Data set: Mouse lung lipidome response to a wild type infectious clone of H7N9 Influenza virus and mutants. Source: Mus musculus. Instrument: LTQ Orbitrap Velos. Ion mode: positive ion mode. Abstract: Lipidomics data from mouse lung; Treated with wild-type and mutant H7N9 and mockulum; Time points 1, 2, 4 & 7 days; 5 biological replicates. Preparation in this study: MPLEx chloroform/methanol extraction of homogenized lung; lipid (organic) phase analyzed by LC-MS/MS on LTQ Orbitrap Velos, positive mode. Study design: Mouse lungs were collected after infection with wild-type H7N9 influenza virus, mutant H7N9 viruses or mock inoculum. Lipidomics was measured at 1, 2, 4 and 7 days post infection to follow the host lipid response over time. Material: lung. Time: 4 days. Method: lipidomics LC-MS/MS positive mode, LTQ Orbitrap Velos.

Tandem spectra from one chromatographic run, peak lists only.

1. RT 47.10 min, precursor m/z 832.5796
183.9815[999]
184.9781[43]
355.0536[42]
637.5848[40]
647.5205[272]
649.5133[31]
745.5765[80]
772.5511[86]
773.5344[127]
813.6528[73]
814.6727[188]

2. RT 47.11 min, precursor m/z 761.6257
184.0052[999]
185.0251[164]
505.2584[35]
575.6051[33]
576.5174[188]
620.5300[288]
621.6561[32]
637.4978[36]
702.5487[173]
718.5043[237]
725.6360[31]
743.5972[136]
744.5604[33]

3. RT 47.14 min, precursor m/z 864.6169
146.9816[41]
162.1790[33]
184.0721[999]
207.9966[106]
237.9858[42]
260.8336[33]
370.1724[108]
378.3540[31]
551.6472[31]
588.3419[60]
644.0965[42]
665.5159[68]
681.5443[38]
806.5027[684]

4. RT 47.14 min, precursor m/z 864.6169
183.9388[48]
402.4502[54]
665.5887[57]
679.5693[300]
723.6215[58]
763.5530[39]
772.6987[40]
777.5684[32]
779.5192[45]
804.6422[74]
805.7192[125]
806.5758[999]
846.5334[314]

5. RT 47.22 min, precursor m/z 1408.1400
686.5992[31]
703.6443[598]
704.6454[999]
705.6348[564]
718.6331[40]
719.6193[31]
886.7142[309]
887.7031[728]
888.6442[524]

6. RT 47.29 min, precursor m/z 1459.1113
703.5896[475]
756.5940[772]
770.6110[87]
939.6252[999]

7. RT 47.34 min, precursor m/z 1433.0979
703.6183[608]
717.7153[42]
730.5852[860]
744.5710[98]
913.6486[999]

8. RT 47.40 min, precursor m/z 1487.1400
703.5942[311]
704.6306[534]
705.6262[235]
730.6338[103]
731.6527[116]
756.5624[103]
757.6105[164]
782.6067[384]
783.6219[840]
784.6211[548]
797.6318[92]
965.7283[394]
966.7428[999]
967.6949[834]

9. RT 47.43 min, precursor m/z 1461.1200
703.6227[335]
704.6545[505]
705.6443[279]
730.6959[137]
731.6434[96]
756.6093[463]
757.6171[799]
758.6265[490]
771.6808[71]
772.7140[67]
939.6526[340]
940.7191[999]
941.6926[791]
1402.1123[48]

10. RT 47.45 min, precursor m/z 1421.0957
703.6274[603]
717.8437[63]
718.6239[661]
732.6185[85]
901.6279[999]
902.3663[44]

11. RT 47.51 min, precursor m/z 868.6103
258.1443[491]
324.3126[99]
611.6718[602]
653.7422[141]
683.6294[999]
767.6624[115]
781.4719[153]
805.8395[134]
808.5198[124]
809.6434[215]
810.7089[121]
849.8215[101]
850.6772[509]
851.5143[113]

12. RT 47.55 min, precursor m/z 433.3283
85.1043[293]
99.1237[128]
127.0528[519]
141.0347[585]
148.9415[196]
275.0457[979]
289.0909[999]
293.1075[301]
307.1681[263]
320.8899[424]
322.8905[367]
414.3404[176]
415.3293[438]
416.3064[132]

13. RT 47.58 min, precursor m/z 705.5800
124.9993[33]
184.0724[999]
185.0760[264]
186.0768[113]

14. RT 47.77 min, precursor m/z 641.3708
194.9494[700]
203.2035[59]
341.3030[100]
355.2891[999]
456.4863[90]
560.6260[92]
578.6061[95]
583.5229[129]
585.3018[84]
596.5645[222]
609.6417[72]
622.5810[82]
623.5374[412]
624.4296[134]

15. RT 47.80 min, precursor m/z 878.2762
114.1507[38]
146.9809[97]
175.7983[35]
184.0723[999]
193.8016[36]
238.8679[43]
283.1996[36]
305.9796[47]
323.8932[39]
357.9896[47]
563.8102[35]
566.2954[36]
695.4966[195]
800.7901[39]

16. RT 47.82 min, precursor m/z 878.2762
281.0386[291]
355.0407[999]
371.0898[403]
429.1033[275]
445.1740[234]
503.1721[320]
577.3340[193]
623.6582[307]
695.6709[171]
815.0586[519]
818.5985[164]
819.5618[708]
859.8197[150]
860.7124[425]

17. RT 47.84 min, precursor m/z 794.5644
183.9922[999]
403.3518[35]
577.5624[195]
653.6174[169]
735.4775[242]
776.7056[48]

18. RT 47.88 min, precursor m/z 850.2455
184.0502[251]
280.9983[275]
355.0310[740]
429.1139[242]
445.1337[356]
512.3271[862]
577.1210[196]
665.6533[699]
763.4701[376]
787.5851[202]
791.5795[414]
815.0543[999]
831.7048[476]
832.7269[986]

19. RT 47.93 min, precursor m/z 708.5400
184.0725[999]
185.0761[259]
186.0768[122]

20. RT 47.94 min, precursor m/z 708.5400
184.0689[999]
185.0438[320]
186.0432[145]

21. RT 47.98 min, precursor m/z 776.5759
183.9657[999]
496.3695[31]
591.5610[102]
635.5564[160]
718.5626[36]
758.5719[599]

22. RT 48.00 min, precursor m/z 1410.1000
703.5846[529]
704.6095[596]
706.5953[719]
707.6823[674]
718.6284[30]
720.6157[79]
721.6438[65]
889.6643[913]
890.6782[999]
1351.2860[37]

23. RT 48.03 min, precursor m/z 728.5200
146.9811[999]
184.0723[80]
413.2043[32]
523.4692[497]
545.4515[904]
669.4429[672]
728.5162[418]

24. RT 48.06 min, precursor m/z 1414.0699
706.6532[593]
707.6261[999]
708.5869[575]
720.6559[83]
721.6193[162]
722.6294[98]
890.6848[57]
891.7546[49]
1355.2174[61]

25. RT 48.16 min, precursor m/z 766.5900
183.9978[999]
185.0401[35]
364.2371[37]
496.3685[144]
583.5188[97]
624.5532[41]
625.5730[417]
661.4559[83]
707.5281[467]
708.5815[239]
721.4418[474]
734.7277[42]
748.6044[93]
749.6437[52]

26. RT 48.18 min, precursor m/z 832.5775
184.0330[999]
184.7882[38]
355.1477[107]
647.5807[216]
648.5980[39]
772.5531[182]
773.5917[98]
814.6327[57]

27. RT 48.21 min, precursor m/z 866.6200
184.0695[140]
568.4194[81]
625.6483[103]
627.6633[48]
681.7030[999]
683.7119[76]
711.5952[48]
725.7478[52]
804.1670[80]
806.5903[70]
807.6084[188]
808.6593[235]
848.5156[195]
849.7222[71]

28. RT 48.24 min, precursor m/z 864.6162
540.6808[64]
679.6790[273]
728.6694[103]
789.4841[36]
804.8989[34]
805.8241[79]
806.7162[999]
846.6807[211]

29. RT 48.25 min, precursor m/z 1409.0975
703.6179[618]
706.5782[784]
717.7244[37]
720.6621[88]
889.6165[999]

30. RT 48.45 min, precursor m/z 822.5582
184.0565[931]
184.8248[50]
198.0228[38]
300.0327[55]
450.3193[67]
478.3873[87]
496.3721[36]
637.6298[59]
639.5923[71]
762.5190[235]
763.5830[199]
764.6019[40]
804.6339[999]
805.7009[44]

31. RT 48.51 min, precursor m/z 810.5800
124.9993[42]
184.0724[999]
185.0760[313]
186.0768[269]
187.0802[50]

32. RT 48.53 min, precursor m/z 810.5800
184.0443[999]
184.9951[386]
186.0236[282]
187.0555[61]
669.6672[51]
728.5928[215]

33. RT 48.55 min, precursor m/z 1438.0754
706.5804[921]
720.6082[143]
732.5500[999]
733.3220[32]
746.6099[143]
889.6501[56]
915.6504[65]
1379.1437[54]

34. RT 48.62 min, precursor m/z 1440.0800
706.6140[594]
707.6090[836]
708.5814[480]
720.6328[98]
721.6606[110]
722.6067[72]
732.6346[530]
733.6154[999]
734.5986[629]
746.6749[82]
747.6448[114]
748.7073[100]
916.6927[56]
1381.1102[90]

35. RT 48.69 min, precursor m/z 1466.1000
732.6700[629]
733.6399[999]
734.6047[569]
746.6479[87]
747.6560[143]
748.6279[95]
916.7164[57]
917.7194[46]
1407.1538[51]

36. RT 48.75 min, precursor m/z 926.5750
349.2335[207]
602.5455[358]
680.2925[185]
769.7206[214]
778.7528[230]
809.4833[371]
836.8682[239]
850.4943[187]
866.6699[204]
867.4644[999]
868.3729[300]
880.7516[196]
884.7426[178]
908.7321[607]

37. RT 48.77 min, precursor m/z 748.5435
183.9796[999]
362.1871[39]
496.3123[35]
564.5019[41]
565.5228[66]
607.6152[31]
688.5157[250]
689.5177[218]
730.5424[526]

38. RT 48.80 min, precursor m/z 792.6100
184.0199[351]
184.9520[43]
605.6896[61]
606.6887[61]
607.6062[383]
623.5623[999]
650.7299[60]
651.6290[313]
733.6036[124]
734.6938[320]
754.6130[33]
774.5814[189]

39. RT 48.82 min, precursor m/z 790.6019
184.0882[116]
605.6211[589]
649.5596[220]
732.6128[999]
772.7930[44]

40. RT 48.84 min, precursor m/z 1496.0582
732.6647[999]
733.6531[140]
746.7058[153]
747.7764[108]
748.6615[623]
762.6662[139]
763.6990[188]
764.6289[979]
778.6601[80]
790.6659[172]
915.6721[61]
1130.1344[531]
1130.9384[99]
1437.1057[134]

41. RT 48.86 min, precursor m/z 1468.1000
98.9838[36]
124.9992[94]
184.0723[999]
185.0759[211]
186.0766[113]

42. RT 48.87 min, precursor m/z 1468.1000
732.6581[268]
733.6763[728]
734.6500[999]
735.6326[739]
736.6342[267]
746.6747[37]
747.6440[108]
748.6687[169]
749.6444[100]
750.6859[50]
917.7594[55]
918.7167[56]
919.6582[30]
1409.2356[67]

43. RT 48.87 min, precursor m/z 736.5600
124.9991[39]
184.0723[999]
185.0760[375]
186.0766[419]
187.0800[97]

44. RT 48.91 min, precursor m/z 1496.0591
732.7369[378]
733.7223[298]
734.8942[146]
747.8180[290]
748.6497[140]
764.6002[221]
766.6434[999]
792.7417[182]
858.3064[204]
1131.8932[663]
1132.6685[158]
1133.2865[167]
1282.2206[176]
1439.3706[158]

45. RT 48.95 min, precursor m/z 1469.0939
124.9988[49]
184.0722[999]
185.0762[202]
186.0764[160]
187.0808[38]
1297.0955[55]

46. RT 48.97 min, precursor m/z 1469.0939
706.6755[227]
720.6361[129]
732.5997[313]
733.6198[653]
734.6373[788]
735.6571[999]
736.5934[827]
737.5983[590]
738.7386[354]
749.6813[291]
750.6732[164]
751.6627[145]
764.6294[378]
1104.1227[185]

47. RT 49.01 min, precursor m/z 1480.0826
732.5563[471]
746.6154[104]
747.7006[64]
748.6031[999]
762.6234[84]
1421.1165[108]

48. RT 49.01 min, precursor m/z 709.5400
184.0722[999]
185.0759[382]
186.0766[303]
187.0801[39]

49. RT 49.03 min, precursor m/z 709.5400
184.0545[999]
185.0428[478]
186.0285[403]
186.9820[61]

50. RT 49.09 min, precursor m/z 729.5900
184.0554[999]
546.5375[109]
588.5825[39]
669.5367[117]
670.5280[918]
711.6532[152]

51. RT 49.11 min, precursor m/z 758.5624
184.0347[999]
281.0512[39]
503.0781[43]
697.5698[35]
698.5455[205]
699.5454[106]

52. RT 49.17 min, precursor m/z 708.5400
184.0722[999]
185.0759[266]
186.0766[128]

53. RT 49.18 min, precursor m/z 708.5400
184.0495[999]
185.0471[318]
186.0678[143]

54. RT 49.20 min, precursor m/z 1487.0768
571.4706[118]
572.5197[169]
695.6188[97]
696.5253[181]
697.6075[93]
706.5961[799]
732.6466[200]
754.6198[514]
755.6057[884]
756.6064[810]
782.6273[999]
783.6998[107]
796.6189[135]
965.7563[115]

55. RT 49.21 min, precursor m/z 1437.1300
704.6665[34]
705.6154[623]
732.5798[999]
733.5623[43]
746.6565[85]
915.6259[828]
916.7865[77]
917.6754[33]

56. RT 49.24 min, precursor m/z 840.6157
654.6099[41]
655.6203[999]
699.5973[141]
782.7157[237]

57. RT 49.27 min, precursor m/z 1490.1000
706.6089[138]
707.5942[165]
708.6091[94]
732.6101[875]
746.6229[131]
756.6084[73]
757.6215[68]
758.6053[999]
772.6395[144]
782.6338[114]
783.6252[224]
784.6986[139]
941.7690[55]
1431.1516[93]

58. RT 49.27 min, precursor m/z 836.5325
95.0851[37]
104.1065[313]
124.9991[32]
146.9810[197]
184.0722[999]
185.0760[196]
186.0768[159]
207.9966[49]
341.3035[63]
549.4846[92]
571.4667[244]
651.5316[226]
695.4584[144]
754.5322[90]

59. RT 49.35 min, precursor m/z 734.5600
184.0357[999]
185.0185[301]
185.9843[127]

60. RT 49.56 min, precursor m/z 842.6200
183.9805[90]
655.6368[61]
656.6108[110]
657.6407[999]
701.6417[37]
782.6111[55]
783.5898[155]
784.6349[630]
824.7159[131]
825.7335[38]

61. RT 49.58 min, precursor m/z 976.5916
330.2688[141]
455.2844[126]
480.9049[160]
501.6082[242]
678.4445[150]
705.6326[114]
711.6124[134]
762.5497[111]
782.6881[174]
916.8344[115]
931.8209[142]
932.8765[255]
958.6777[999]
959.8732[210]

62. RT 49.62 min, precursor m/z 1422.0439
639.4147[111]
672.7644[176]
690.6586[439]
700.4827[147]
732.5962[999]
733.7386[114]
782.6281[272]
784.9111[108]
785.9185[123]
901.8376[206]
1192.9192[128]
1363.1196[348]
1376.0079[255]
1404.1094[383]

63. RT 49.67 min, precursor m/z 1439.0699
705.8483[94]
706.6094[927]
707.5859[887]
720.6204[112]
721.6243[113]
732.5807[921]
733.6023[999]
734.5858[109]
746.6957[150]
747.6410[171]
915.6703[87]
916.6832[188]
917.7848[97]
1380.1771[88]

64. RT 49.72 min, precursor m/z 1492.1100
708.7032[66]
732.6019[617]
733.6492[868]
734.6151[517]
746.6370[83]
747.6428[123]
748.6318[102]
758.6487[650]
759.6377[999]
760.6302[757]
773.6657[126]
774.7489[122]
784.6063[56]
1433.0469[176]

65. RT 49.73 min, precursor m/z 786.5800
120.9656[35]
124.9992[41]
164.0075[46]
184.0724[999]
185.0760[363]
186.0768[371]
187.0800[81]
623.5009[35]
645.4813[104]

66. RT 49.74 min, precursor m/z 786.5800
183.9986[999]
185.0042[473]
186.0020[406]
186.9786[99]
645.5264[642]
663.6215[45]
727.5779[181]
743.5042[836]

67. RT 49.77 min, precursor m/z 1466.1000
732.6180[558]
733.6052[999]
734.6090[574]
746.6479[75]
747.6799[107]
748.6202[80]
915.7694[37]
916.7650[57]
917.8162[48]
1407.1804[66]

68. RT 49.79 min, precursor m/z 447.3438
85.0719[164]
99.0625[142]
141.0656[654]
149.0285[45]
289.0603[999]
307.1222[316]
431.0670[46]

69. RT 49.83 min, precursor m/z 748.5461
184.0130[338]
361.2625[241]
388.2285[999]
388.8886[48]
607.5312[37]
688.5360[96]
689.5156[89]
730.5579[292]

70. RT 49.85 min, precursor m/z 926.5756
594.5352[146]
601.6178[160]
627.7642[130]
636.5642[162]
682.3896[222]
726.5437[225]
737.6514[146]
740.5748[206]
777.5620[215]
866.7069[191]
867.6284[210]
887.9847[256]
890.9548[132]
908.6829[999]

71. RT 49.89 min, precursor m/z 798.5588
183.9666[808]
385.2360[94]
414.2736[436]
478.3038[67]
496.4350[40]
613.6082[74]
615.5579[41]
657.5444[51]
738.5715[131]
739.6272[175]
780.5947[999]
781.5912[40]

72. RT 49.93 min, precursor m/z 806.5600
184.0252[713]
622.5461[135]
623.5378[59]
745.6959[110]
746.5551[999]
747.5093[395]

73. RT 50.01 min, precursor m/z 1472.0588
690.6925[231]
706.6898[186]
732.7973[520]
733.7700[334]
740.7438[648]
751.1737[145]
752.5558[329]
766.5179[143]
782.6714[999]
873.4792[242]
1145.1267[165]
1217.9287[261]
1412.9738[564]
1427.2850[167]

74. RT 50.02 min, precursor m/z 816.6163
184.0073[83]
630.6478[31]
631.6180[268]
675.6064[999]
676.3417[56]
758.6427[192]
798.6656[58]

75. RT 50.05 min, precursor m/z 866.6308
184.0486[91]
526.4070[37]
579.3236[37]
681.6825[999]
725.5322[87]
749.6394[38]
751.1292[43]
770.1630[37]
806.6156[100]
807.5674[91]
808.7001[230]
831.5880[35]
848.6849[302]
849.5778[42]

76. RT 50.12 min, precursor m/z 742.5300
599.6683[102]
600.6672[160]
601.5380[999]
602.2581[46]

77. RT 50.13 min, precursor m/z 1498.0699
496.3843[231]
715.6162[232]
716.8995[132]
732.5597[498]
733.6960[122]
739.7239[137]
740.8146[196]
749.6584[433]
764.5848[140]
766.7148[999]
780.7574[133]
875.6310[119]
1003.4847[159]
1118.5333[184]

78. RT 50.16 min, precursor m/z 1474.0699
537.5293[81]
676.6805[84]
695.5736[204]
708.4520[85]
716.6012[289]
732.7042[184]
741.6307[190]
742.6842[999]
754.8195[180]
758.8181[89]
767.6425[122]
780.6209[75]
784.5349[180]
1121.9849[139]

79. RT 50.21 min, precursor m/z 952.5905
610.5005[206]
647.2243[348]
680.1310[166]
683.5579[155]
746.6208[118]
751.4755[111]
811.5583[139]
824.6139[105]
847.6199[118]
892.6946[172]
893.6456[270]
918.6279[390]
934.7167[999]
935.7131[175]

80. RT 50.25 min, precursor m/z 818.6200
184.0921[344]
633.6274[978]
649.6403[128]
675.6097[50]
676.5953[107]
677.5984[603]
747.7982[99]
758.6276[110]
759.5522[317]
760.6609[999]
780.7742[43]
782.4762[47]
800.5861[328]
801.5831[81]

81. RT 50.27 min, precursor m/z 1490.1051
732.5676[906]
746.6010[125]
758.5978[999]
772.5870[137]
915.5718[39]
941.7104[56]
1431.1370[55]

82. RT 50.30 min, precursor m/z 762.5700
120.9656[114]
124.9992[32]
164.0074[190]
184.0723[999]
185.0760[306]
186.0767[315]
187.0800[65]
313.2723[57]
599.5006[101]
621.4822[404]
719.4581[40]

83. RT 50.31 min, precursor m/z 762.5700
184.0270[382]
185.0008[162]
186.0049[146]
621.5295[942]
639.5535[61]
719.4950[999]
720.2384[35]

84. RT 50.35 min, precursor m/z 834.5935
183.9636[999]
184.7896[58]
207.0356[33]
389.3774[52]
446.2455[86]
627.5603[49]
649.5711[360]
747.6517[51]
773.5708[36]
774.5696[154]
775.5037[65]
816.6244[111]

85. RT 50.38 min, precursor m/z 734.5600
184.0501[999]
185.0526[261]
186.0195[134]

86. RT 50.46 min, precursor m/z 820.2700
184.0913[521]
281.0656[364]
283.0662[197]
429.1627[290]
431.1536[369]
447.1779[192]
503.1742[372]
504.1378[239]
505.2073[999]
742.3500[215]
743.1965[665]
757.1979[364]
761.5168[522]
802.6743[411]

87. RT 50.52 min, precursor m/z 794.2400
184.0122[237]
373.0698[97]
431.1097[204]
432.1235[97]
433.1576[115]
447.1614[134]
505.1344[407]
506.1305[231]
507.1063[421]
651.6719[101]
652.5963[522]
653.6697[549]
745.1036[999]
759.3376[394]

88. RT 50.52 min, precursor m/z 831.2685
146.9812[748]
184.0724[459]
339.2880[70]
489.2344[39]
625.5166[141]
626.5188[79]
647.4977[999]
648.5022[471]
771.4906[110]
772.4948[51]

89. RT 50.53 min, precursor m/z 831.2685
647.5231[150]
648.5331[78]
771.5114[999]
772.5013[467]

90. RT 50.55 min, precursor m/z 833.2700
183.9947[822]
184.9322[42]
354.9784[55]
356.1434[34]
627.6096[49]
647.6626[56]
648.5452[128]
649.5588[135]
772.5693[165]
773.5323[999]
774.5137[212]
814.6775[104]
815.5454[85]

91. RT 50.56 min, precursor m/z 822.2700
183.9651[999]
283.0969[126]
431.1509[139]
505.1035[258]
506.0945[123]
507.0737[329]
605.6458[166]
637.5323[330]
745.2822[504]
759.1881[498]
762.6038[505]
763.6162[298]
803.6260[311]
804.5767[710]
